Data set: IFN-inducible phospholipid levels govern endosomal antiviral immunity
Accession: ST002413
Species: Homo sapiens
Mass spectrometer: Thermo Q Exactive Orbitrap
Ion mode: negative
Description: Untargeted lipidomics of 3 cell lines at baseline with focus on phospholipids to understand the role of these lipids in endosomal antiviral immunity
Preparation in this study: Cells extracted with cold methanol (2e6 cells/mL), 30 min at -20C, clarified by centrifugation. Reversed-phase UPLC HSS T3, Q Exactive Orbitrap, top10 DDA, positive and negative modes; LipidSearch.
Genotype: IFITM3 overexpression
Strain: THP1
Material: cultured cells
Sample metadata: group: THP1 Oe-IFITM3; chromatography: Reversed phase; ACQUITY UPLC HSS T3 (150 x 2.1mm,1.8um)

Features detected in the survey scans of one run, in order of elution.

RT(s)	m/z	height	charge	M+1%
70	650.9704	4.7e5	-	-
70	1015.0250	3.8e5	-	-
70	978.9825	3.6e5	-	-
70	976.9459	3.4e5	-	-
70	1020.9645	3.2e5	-	-
70	722.9451	3.2e5	-	-
70	886.9545	3.2e5	-	-
70	748.9902	3.0e5	-	-
70	1223.0344	2.5e5	-	-
70	965.0091	2.4e5	-	-
70	755.0002	1.9e5	-	-
71	610.9721	9.2e5	-	-
71	702.9840	7.7e5	-	-
71	538.9771	6.7e5	-	-
71	700.9432	5.6e5	-	-
71	866.9901	5.1e5	1	51
71	732.9741	4.2e5	-	-
71	948.9930	4.2e5	-	-
71	550.9519	4.1e5	-	-
71	568.9669	4.0e5	-	-
71	804.9497	3.4e5	-	-
71	946.9545	3.1e5	-	-
71	1030.9961	2.3e5	-	-
71	365.9656	2.1e5	-	-
72	514.9530	8.1e5	-	-
72	620.9808	7.2e5	-	-
72	156.9904	6.2e5	-	-
72	544.9428	6.0e5	-	-
72	462.9398	5.9e5	-	-
72	596.9557	4.9e5	-	-
72	730.9307	4.8e5	-	-
72	456.9739	4.0e5	-	-
72	626.9448	3.8e5	-	-
72	672.9957	3.3e5	-	-
72	648.9277	2.9e5	-	-
72	716.9165	2.5e5	-	-
72	798.9211	2.5e5	-	-
72	739.0024	2.2e5	-	-
72	468.9471	2.2e5	-	-
72	374.9699	2.2e5	-	-
72	880.9232	2.0e5	-	-
72	486.9631	2.0e5	-	-
72	821.0056	1.9e5	-	-
72	428.0693	1.6e5	-	-
72	592.0768	1.4e5	-	-
73	260.9767	7.3e5	-	-
73	298.9327	6.2e5	-	-
73	380.9363	6.1e5	-	-
73	200.9546	5.5e5	-	-
73	427.0200	4.0e5	-	-
73	508.9873	3.9e5	-	-
73	426.9837	3.4e5	-	-
73	530.9275	3.1e5	-	-
73	509.0232	2.9e5	-	-
73	448.9240	2.8e5	-	-
73	656.9990	2.6e5	-	-
73	642.9828	2.5e5	-	-
73	344.9806	2.4e5	-	-
73	612.9290	2.2e5	-	-
73	634.9128	2.1e5	-	-
73	574.9952	2.0e5	-	-
73	492.9924	1.9e5	-	-
73	724.9875	1.8e5	-	-
73	560.9798	1.8e5	-	-
73	604.9227	1.7e5	-	-
73	566.9253	1.6e5	-	-
73	283.9621	1.6e5	-	-
73	606.9652	1.6e5	-	-
73	702.9011	1.5e5	-	-
73	582.9403	1.3e5	-	-
73	326.9019	1.1e5	-	-
73	590.9694	1.1e5	-	-
73	260.9113	1.1e5	-	-
75	178.9725	1.9e6	-	-
75	268.9430	1.3e6	-	-
75	345.0168	4.9e5	-	-
75	413.0046	3.2e5	-	-
75	331.0012	2.8e5	-	-
75	366.9204	2.7e5	-	-
75	336.9309	2.6e5	-	-
75	418.9344	2.5e5	-	-
75	342.8968	2.5e5	-	-
75	260.8933	2.4e5	-	-
75	284.9171	2.4e5	-	-
75	495.0081	2.3e5	-	-
75	500.9380	2.2e5	-	-
75	263.0135	2.1e5	-	-
75	424.9004	2.1e5	-	-
75	410.9888	2.0e5	-	-
75	154.9277	1.6e5	-	-
75	396.9730	1.6e5	-	-
75	186.9388	1.5e5	-	-
75	242.0805	1.4e5	-	-
75	454.9319	1.4e5	-	-
75	410.8845	1.4e5	-	-
75	480.9906	1.2e5	-	-
75	442.9930	1.2e5	-	-
75	408.9054	1.2e5	-	-
75	168.0428	1.2e5	-	-
75	492.8878	1.1e5	-	-
